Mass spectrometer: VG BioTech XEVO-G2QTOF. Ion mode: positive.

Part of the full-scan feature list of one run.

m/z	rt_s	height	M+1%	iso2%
207.141	217	6.9e2	-	-
207.066	218	3.7e3	13	-
354.119	218	3.2e3	26	-
160.076	219	2.2e3	15	-
353.171	219	1.3e3	-	-
111.020	220	7.1e2	-	-
209.154	221	1.4e3	-	-
235.181	221	4.5e4	18	3
172.097	222	3.0e3	-	-
218.104	223	8.2e2	-	-
110.020	223	6.9e2	-	-
186.957	224	8.1e2	-	-
443.298	226	1.2e3	-	-
186.955	229	8.6e2	-	-
130.967	229	7.6e2	-	-
207.138	231	1.2e3	-	-
310.141	231	9.4e2	30	-
189.126	231	6.8e2	-	-
799.337	232	9.4e2	-	-
110.020	239	6.7e2	-	-
189.128	240	8.9e2	-	-
165.128	240	1.7e3	-	-
205.044	240	7.7e2	-	-
225.150	240	3.0e3	15	-
440.112	240	8.0e2	-	-
399.123	240	1.5e3	25	-
207.139	240	4.5e3	-	-
130.065	240	8.3e2	-	-
237.070	240	2.5e3	15	-
160.076	240	2.3e3	-	-
183.139	240	6.6e2	-	-
111.020	244	8.9e2	-	-
186.957	247	9.8e2	-	-
110.020	247	8.4e2	-	-
158.962	249	2.3e3	-	-
358.114	254	1.3e3	-	-
383.115	254	8.0e2	-	-
341.086	255	3.1e3	-	-
225.077	255	5.0e3	15	-
175.039	255	4.4e3	15	-
331.120	255	6.8e2	-	-
681.164	255	6.6e2	-	-
207.066	255	7.3e4	15	2
340.080	255	5.4e3	-	-
735.084	255	1.1e3	-	-
719.125	255	7.0e2	-	-
182.191	255	1.3e4	16	1
647.125	255	6.7e3	-	-
323.077	255	2.3e3	18	-
517.134	255	1.4e3	-	-
1075.167	255	1.3e3	52	-
383.110	255	7.3e2	-	-
679.151	255	1.1e3	43	-
698.194	255	1.0e3	-	-
648.129	256	2.4e3	-	-
383.115	256	6.8e2	-	-
649.135	256	7.2e2	-	-
469.182	257	1.4e3	-	-
436.181	257	7.4e2	23	-
239.092	257	9.6e2	25	-
335.162	258	9.2e2	-	-
209.071	259	9.7e2	-	-
325.056	259	1.4e3	-	-
353.169	259	9.4e2	-	-
435.026	259	1.0e3	-	-
395.004	259	6.8e2	22	-
679.149	259	6.7e2	14	-
358.114	259	4.0e3	22	-
436.032	259	7.0e2	39	-
363.068	259	6.8e2	-	-
379.042	259	2.9e3	-	-
735.086	259	1.1e3	-	-
339.072	259	7.1e2	-	-
386.145	260	9.0e2	37	-
380.047	260	7.1e2	-	-
379.049	262	9.8e2	-	-
178.036	265	2.0e3	13	14
114.037	265	1.0e3	-	-
217.107	265	9.2e2	9	-
217.107	266	6.8e2	-	-
110.020	267	8.1e2	-	-
335.062	268	8.5e2	-	-
209.156	268	7.7e2	-	-
191.143	268	1.1e3	-	-
207.138	268	9.3e2	-	-
111.020	270	7.2e2	-	-
186.957	270	7.9e2	-	-
237.113	270	8.4e2	-	-
176.109	273	6.7e2	-	-
130.967	274	6.8e2	-	-
111.020	276	1.1e3	-	-
237.114	276	6.7e2	-	-
647.127	277	9.0e2	-	-
209.154	277	7.3e2	-	-
237.112	278	7.0e2	-	-
133.102	278	7.6e2	-	-
191.143	278	1.3e3	-	-
222.100	281	9.3e2	-	-
575.178	281	3.9e3	33	-
207.066	281	1.0e3	-	-
647.124	281	6.5e2	43	-
647.122	287	6.5e2	-	-
186.957	288	1.0e3	-	-
793.330	296	9.0e2	-	-
369.119	296	4.4e3	21	-
207.066	296	1.3e3	14	-
202.127	298	1.7e3	-	-
439.195	302	7.5e2	-	-
457.202	303	7.0e2	-	-
191.144	303	1.1e3	-	-
457.209	303	7.2e2	-	-
439.199	303	6.8e2	-	-
619.279	307	2.1e3	-	-
635.275	307	8.8e2	-	-
112.019	310	6.9e2	-	-
130.966	316	7.3e2	-	-
575.174	317	6.5e2	-	-
236.114	318	2.4e3	-	-
398.168	319	1.0e3	-	-
179.107	327	7.8e2	-	-
191.142	327	8.5e2	-	-
161.096	328	8.9e2	-	-
191.143	328	1.7e3	15	-
186.959	329	8.3e2	6	-
525.196	329	2.1e3	24	-
543.206	329	2.4e3	30	-
112.018	332	6.9e2	-	-
559.196	334	7.4e2	-	-
112.017	342	7.4e2	-	-
130.966	344	6.8e2	-	-
130.966	355	9.5e2	-	-
182.986	362	7.3e2	-	-
182.985	366	6.6e2	-	-
130.966	369	8.9e2	11	-
130.968	379	6.8e2	-	-
158.962	392	3.2e3	-	-
130.967	398	7.4e2	6	-
186.957	401	1.3e3	-	-
227.127	401	1.2e3	10	-
205.147	402	7.0e2	-	-
205.144	402	8.0e2	-	-
182.985	416	8.0e2	-	-
186.956	423	1.1e3	11	-
112.019	424	9.3e2	-	-
228.197	424	7.3e2	22	-
186.957	426	1.4e3	-	-
228.196	427	7.0e2	-	-
182.985	433	7.2e2	-	-
214.090	438	1.5e3	-	-
149.024	466	1.2e3	6	-
177.055	466	1.2e3	15	-
184.987	468	7.0e2	-	-
110.020	496	2.0e3	-	-
182.986	498	6.5e2	-	-
129.127	509	7.5e2	-	-
182.984	512	6.7e2	-	-
219.173	517	8.4e2	-	-
182.986	518	6.8e2	-	-
219.175	520	1.7e3	-	-
219.172	522	6.9e2	-	-
184.987	534	7.4e2	-	-
354.286	539	8.2e2	-	-
368.299	540	7.3e2	-	-
354.285	540	1.0e3	-	-
111.522	542	7.5e2	-	-
186.955	550	7.8e2	-	-
184.986	556	9.4e2	-	-
200.202	565	1.6e3	-	-
111.521	569	9.5e2	-	-
184.986	569	9.8e2	-	-
139.988	578	6.5e2	-	-
204.139	587	1.1e3	-	-
139.989	591	7.1e2	-	-
184.986	598	1.2e3	-	-
223.988	600	6.7e2	-	-
139.987	605	6.8e2	-	-
139.987	606	7.9e2	-	-
186.958	606	6.9e2	-	-
259.191	614	9.4e2	-	-
129.055	614	7.2e2	-	-
158.962	620	7.5e2	-	-
111.521	620	9.9e2	-	-
279.158	622	6.5e2	-	-
223.989	624	1.0e3	-	-
279.161	625	8.8e2	-	-
205.087	625	6.7e2	-	-
149.023	626	3.3e3	8	-
279.159	626	7.9e2	-	-
195.994	627	6.6e2	-	-
186.982	628	7.5e2	-	-
112.519	629	6.6e2	-	-
195.993	631	8.1e2	-	-
186.982	635	8.2e2	-	-
223.989	636	1.6e3	-	-
186.983	636	7.7e2	-	-
112.519	637	7.4e2	-	-
113.016	638	8.1e2	-	-
111.521	638	1.3e3	-	-
195.993	639	8.5e2	-	-
111.020	639	8.2e3	-	-
